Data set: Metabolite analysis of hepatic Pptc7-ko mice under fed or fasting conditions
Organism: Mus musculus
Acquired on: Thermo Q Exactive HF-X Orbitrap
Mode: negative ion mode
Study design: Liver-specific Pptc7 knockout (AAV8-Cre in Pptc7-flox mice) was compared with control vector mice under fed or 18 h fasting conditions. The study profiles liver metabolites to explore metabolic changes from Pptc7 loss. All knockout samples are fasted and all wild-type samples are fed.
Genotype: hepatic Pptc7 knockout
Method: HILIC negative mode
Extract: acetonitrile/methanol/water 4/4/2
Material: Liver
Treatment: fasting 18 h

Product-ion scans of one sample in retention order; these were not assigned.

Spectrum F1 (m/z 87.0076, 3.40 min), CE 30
51.0086;3 | 59.0128;5 | 87.0077;100

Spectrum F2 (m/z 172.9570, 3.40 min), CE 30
76.9688;1 | 154.9464;100 | 155.9458;1 | 172.9571;14

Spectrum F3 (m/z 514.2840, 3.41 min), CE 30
514.2842;100

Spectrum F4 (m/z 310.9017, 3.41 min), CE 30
232.9243;2 | 274.8808;100 | 292.8914;57

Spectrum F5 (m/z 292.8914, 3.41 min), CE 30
232.9243;17 | 274.8807;100 | 292.8913;23

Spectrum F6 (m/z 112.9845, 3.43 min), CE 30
68.9574;1 | 68.9946;100 | 85.0283;1 | 112.9846;8

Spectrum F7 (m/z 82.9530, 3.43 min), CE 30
66.9581;4 | 82.9531;100

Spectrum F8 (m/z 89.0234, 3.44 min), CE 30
71.0128;2 | 87.0078;1 | 89.0233;100

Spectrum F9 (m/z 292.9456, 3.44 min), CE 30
232.9243;16 | 274.8807;100

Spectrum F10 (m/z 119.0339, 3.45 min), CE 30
50.0433;6 | 61.9872;11 | 79.9563;100 | 80.9557;9 | 94.0288;19

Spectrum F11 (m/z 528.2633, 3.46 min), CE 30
69.0312;48 | 199.8264;51 | 226.9109;100 | 226.9232;92 | 300.0594;98 | 304.1302;60 | 317.0769;55 | 414.8214;86 | 471.0186;62

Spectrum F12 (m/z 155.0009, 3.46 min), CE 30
58.9834;1 | 59.0127;100 | 136.9358;3

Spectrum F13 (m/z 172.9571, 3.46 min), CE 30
76.9688;1 | 154.9465;100 | 172.9571;14

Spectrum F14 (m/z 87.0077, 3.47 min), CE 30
59.0127;6 | 63.0021;3 | 87.0077;100

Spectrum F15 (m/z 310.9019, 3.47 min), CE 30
232.9243;2 | 274.8807;100 | 292.8913;58

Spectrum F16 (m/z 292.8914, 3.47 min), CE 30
232.9244;16 | 274.8808;100 | 292.8914;23

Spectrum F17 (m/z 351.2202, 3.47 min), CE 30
57.8997;1 | 59.0126;2 | 61.9872;2 | 96.9591;2 | 116.9274;2 | 137.0348;9 | 227.0185;2 | 254.9062;3 | 255.2327;100 | 269.2122;4 | 269.2483;5 | 273.1948;28 | 274.8806;5 | 292.8907;5 | 308.8517;3 | 314.8719;3 | 332.8445;9 | 351.2176;36

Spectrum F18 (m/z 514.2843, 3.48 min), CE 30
514.2844;100

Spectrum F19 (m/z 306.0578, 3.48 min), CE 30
61.9554;2 | 61.9872;100

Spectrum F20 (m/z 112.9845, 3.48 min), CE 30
68.9575;1 | 68.9946;100 | 85.0284;1 | 112.9845;7

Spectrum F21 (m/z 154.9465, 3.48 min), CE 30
58.9834;1 | 59.0127;100 | 136.9357;2 | 154.9464;34

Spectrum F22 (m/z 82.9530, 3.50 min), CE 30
66.9581;4 | 82.9531;100

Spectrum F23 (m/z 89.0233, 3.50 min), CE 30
62.0025;1 | 62.9956;1 | 71.0127;2 | 74.9505;1 | 87.0077;2 | 89.0234;100

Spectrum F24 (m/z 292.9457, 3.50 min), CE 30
232.9243;16 | 274.8808;100

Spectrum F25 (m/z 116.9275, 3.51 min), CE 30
59.0127;3 | 71.0491;4 | 73.0284;2 | 99.9247;10 | 116.9275;100

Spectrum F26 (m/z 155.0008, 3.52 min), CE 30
58.9834;2 | 59.0127;100 | 136.9358;3

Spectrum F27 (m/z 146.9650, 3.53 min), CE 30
57.9746;4 | 61.9556;2 | 61.9872;100 | 104.9184;2 | 112.0814;2 | 146.9650;2

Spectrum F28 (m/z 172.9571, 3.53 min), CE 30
76.9688;1 | 154.9465;100 | 172.9571;14

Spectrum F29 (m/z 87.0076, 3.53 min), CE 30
59.0128;3 | 70.8868;2 | 87.0077;100

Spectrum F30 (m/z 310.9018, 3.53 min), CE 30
232.9242;2 | 274.8808;100 | 292.8913;55

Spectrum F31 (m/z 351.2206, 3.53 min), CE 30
96.9589;2 | 137.0346;8 | 254.9062;2 | 255.2327;100 | 269.2122;4 | 269.2482;8 | 273.1947;36 | 274.8805;4 | 286.9889;1 | 290.8401;2 | 292.8914;5 | 300.0592;2 | 307.1830;3 | 308.8523;3 | 314.8739;2 | 316.8958;1 | 332.8448;7 | 351.2174;32

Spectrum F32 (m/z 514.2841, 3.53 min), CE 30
514.2841;100

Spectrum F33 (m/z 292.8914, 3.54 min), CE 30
232.9243;15 | 274.8807;100 | 292.8913;23

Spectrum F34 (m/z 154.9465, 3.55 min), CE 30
58.9834;1 | 59.0127;100 | 136.9358;2 | 154.9465;35

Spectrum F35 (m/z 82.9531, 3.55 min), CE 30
66.9582;3 | 82.9532;100

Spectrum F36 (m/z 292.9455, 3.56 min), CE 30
232.9244;16 | 274.8808;100

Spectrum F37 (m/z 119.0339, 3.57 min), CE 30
50.3315;6 | 54.6611;7 | 74.1546;6 | 75.1603;5 | 75.4866;6 | 79.9563;100 | 86.4017;7 | 93.1816;6

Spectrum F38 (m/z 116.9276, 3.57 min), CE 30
59.0127;2 | 71.0491;4 | 73.0284;2 | 99.9247;9 | 116.9276;100

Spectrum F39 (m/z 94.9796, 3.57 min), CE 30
76.9246;1 | 76.9689;100 | 77.0118;1 | 79.9563;8 | 94.9797;69

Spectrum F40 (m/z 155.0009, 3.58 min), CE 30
59.0127;100 | 136.9358;3

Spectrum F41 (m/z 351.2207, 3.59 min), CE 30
59.0127;1 | 61.9872;2 | 116.9271;2 | 137.0346;8 | 254.9062;2 | 255.2327;100 | 269.2118;6 | 269.2485;5 | 273.1945;52 | 274.8812;5 | 283.2628;2 | 292.8910;4 | 305.1845;2 | 307.1822;3 | 308.8511;4 | 314.8725;2 | 332.8449;10 | 351.2171;33

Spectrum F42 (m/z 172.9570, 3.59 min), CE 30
76.9688;1 | 154.8217;1 | 154.9464;100 | 172.9570;14

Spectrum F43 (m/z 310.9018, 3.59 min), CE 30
232.9240;2 | 274.8806;100 | 292.8911;57

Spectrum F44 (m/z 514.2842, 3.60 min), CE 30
514.2842;100

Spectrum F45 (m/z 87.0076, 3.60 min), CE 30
59.0126;5 | 67.9349;3 | 72.0115;3 | 87.0077;100

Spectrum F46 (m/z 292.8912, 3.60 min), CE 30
232.9244;16 | 274.8808;100 | 292.8914;23

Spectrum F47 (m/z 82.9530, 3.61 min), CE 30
66.9581;4 | 82.9530;100

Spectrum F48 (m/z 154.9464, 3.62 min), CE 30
58.9834;1 | 59.0127;100 | 136.9358;2 | 154.9465;33

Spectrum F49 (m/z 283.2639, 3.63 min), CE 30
282.9562;1 | 283.1102;2 | 283.2640;100

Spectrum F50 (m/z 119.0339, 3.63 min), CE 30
55.9122;6 | 71.9475;7 | 79.9562;100 | 94.0287;8

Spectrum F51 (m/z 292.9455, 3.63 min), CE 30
232.9243;16 | 274.8807;100

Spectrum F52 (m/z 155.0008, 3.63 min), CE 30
58.9834;2 | 59.0127;100 | 59.0412;1 | 136.9359;2

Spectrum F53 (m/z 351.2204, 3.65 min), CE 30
116.9275;2 | 137.0346;11 | 251.2128;2 | 255.2327;100 | 269.2121;3 | 269.2486;5 | 273.1946;67 | 274.8802;6 | 283.2647;2 | 286.9892;2 | 290.8411;3 | 292.8917;4 | 305.1838;3 | 307.1825;3 | 308.8522;3 | 314.8729;2 | 332.8453;10 | 351.2175;30

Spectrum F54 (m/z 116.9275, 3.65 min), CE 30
59.0127;2 | 71.0491;4 | 73.0283;2 | 99.9247;10 | 116.9275;100

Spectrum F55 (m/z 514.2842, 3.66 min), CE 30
514.2842;100

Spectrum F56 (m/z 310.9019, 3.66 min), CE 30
232.9241;2 | 274.8807;100 | 292.8913;58

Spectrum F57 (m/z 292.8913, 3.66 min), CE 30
232.9244;16 | 274.8809;100 | 292.8914;23

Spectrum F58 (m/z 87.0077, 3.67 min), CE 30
59.0127;4 | 71.0309;3 | 82.0278;3 | 87.0077;100

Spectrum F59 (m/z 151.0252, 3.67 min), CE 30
108.0192;13 | 151.0252;100

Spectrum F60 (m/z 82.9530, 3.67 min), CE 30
66.9581;4 | 82.9530;100
